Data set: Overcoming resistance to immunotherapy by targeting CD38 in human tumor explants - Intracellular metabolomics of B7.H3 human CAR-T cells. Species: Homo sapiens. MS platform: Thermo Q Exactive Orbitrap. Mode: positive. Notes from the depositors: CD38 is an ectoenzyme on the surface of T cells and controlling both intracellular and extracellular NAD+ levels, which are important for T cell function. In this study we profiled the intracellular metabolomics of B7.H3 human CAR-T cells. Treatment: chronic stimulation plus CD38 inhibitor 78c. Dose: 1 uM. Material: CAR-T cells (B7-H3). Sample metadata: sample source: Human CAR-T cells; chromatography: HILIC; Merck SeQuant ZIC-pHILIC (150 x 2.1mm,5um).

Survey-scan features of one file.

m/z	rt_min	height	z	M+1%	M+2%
137.046	5.26	5.9e6	1	7	-
148.061	5.30	6.0e7	1	6	1
202.071	5.30	2.0e7	1	9	1
120.066	5.30	1.1e7	1	5	-
137.071	5.30	1.1e7	-	-	-
142.050	5.30	3.1e6	1	9	-
154.098	5.34	3.3e6	1	7	-
98.072	5.34	3.3e6	-	-	-
137.082	5.34	2.6e6	-	-	-
155.082	5.36	9.2e6	1	8	-
92.110	5.36	3.3e6	-	-	-
173.092	5.38	1.7e8	1	8	1
130.159	5.38	7.1e6	1	9	-
104.071	5.38	4.8e6	1	6	-
111.056	5.48	2.6e6	1	7	-
104.071	5.50	5.0e6	-	-	-
139.119	5.52	7.5e7	1	0	-
132.102	5.52	3.3e7	1	6	-
92.110	5.52	1.3e7	-	-	-
86.097	5.52	7.5e6	1	6	-
138.116	5.52	3.1e6	-	-	-
124.087	5.57	7.1e6	-	-	-
73.076	5.57	5.0e6	-	-	-
98.071	5.57	3.9e6	-	-	-
230.114	5.61	7.2e6	1	11	-
148.061	5.69	4.2e7	-	-	-
204.123	5.73	3.4e7	1	10	1
112.087	5.77	8.2e6	1	5	-
140.082	5.77	3.8e6	1	5	-
137.083	5.77	3.1e6	-	-	-
151.098	5.77	2.8e6	-	-	-
162.076	5.85	2.6e6	1	8	-
119.090	5.85	2.4e6	-	-	-
195.038	5.90	2.6e6	1	8	-
127.073	5.94	2.7e6	-	-	-
132.102	5.96	3.1e7	1	6	1
86.097	5.96	8.6e6	1	6	-
311.168	5.96	2.5e6	-	-	-
139.119	5.98	7.6e7	1	0	-
92.110	5.98	1.7e7	-	-	-
118.086	6.00	1.6e8	1	0	-
119.090	6.00	9.3e6	1	2	-
217.082	6.00	3.0e6	1	11	-
83.061	6.10	4.5e6	-	-	-
104.071	6.10	3.5e6	-	-	-
155.054	6.18	2.2e7	1	3	-
133.072	6.18	8.9e6	1	3	-
150.059	6.18	4.1e6	-	-	-
173.056	6.22	9.9e6	1	6	-
120.066	6.25	3.8e6	-	-	-
112.087	6.27	5.0e6	-	-	-
73.076	6.27	2.6e6	-	-	-
188.071	6.31	4.0e6	1	10	-
156.072	6.33	7.4e7	-	-	-
203.103	6.33	4.6e7	1	9	6
138.049	6.33	2.5e7	-	-	-
150.059	6.33	7.9e6	1	6	5
184.108	6.33	4.5e6	1	10	-
109.064	6.33	3.9e6	-	-	-
158.068	6.33	3.5e6	-	-	-
155.069	6.33	3.2e6	-	-	-
125.071	6.39	6.0e6	1	6	-
167.082	6.39	3.6e6	1	9	-
142.098	6.39	3.5e6	-	-	-
90.055	6.39	2.9e6	-	-	-
120.066	6.43	4.9e6	-	-	-
141.066	6.47	2.6e6	-	-	-
146.118	6.49	5.3e7	1	8	-
172.108	6.49	9.1e6	1	8	-
120.066	6.49	6.1e6	-	-	-
90.055	6.49	4.8e6	1	3	-
102.055	6.51	7.4e6	1	4	-
141.066	6.57	5.9e6	1	7	-
159.077	6.57	4.8e6	1	7	-
232.082	6.57	3.4e6	1	10	-
166.108	6.68	4.1e6	1	7	-
144.982	6.68	3.1e6	-	-	-
119.082	6.68	2.7e6	-	-	-
166.098	6.72	9.1e6	1	9	-
227.087	6.82	5.4e6	1	5	-
104.071	6.84	4.0e6	-	-	-
173.056	6.96	4.6e6	1	6	-
195.038	6.96	3.6e6	1	7	-
245.077	7.02	3.8e7	1	11	1
287.088	7.02	5.8e6	1	13	6
155.082	7.02	3.3e6	1	7	-
120.066	7.04	1.4e7	-	-	-
201.087	7.04	7.0e6	1	9	-
350.099	7.04	3.6e6	1	18	-
340.114	7.04	3.3e6	1	17	-
358.125	7.04	3.3e6	1	16	-
278.075	7.04	2.9e6	-	-	-
130.050	7.04	2.7e6	-	-	-
139.050	7.06	1.8e8	1	7	-
256.093	7.06	8.4e7	1	12	1
257.077	7.06	4.0e7	1	10	1
275.088	7.06	7.5e6	1	11	-
121.040	7.06	7.4e6	1	6	-
214.071	7.06	6.6e6	1	10	-
190.108	7.06	6.1e6	1	9	-
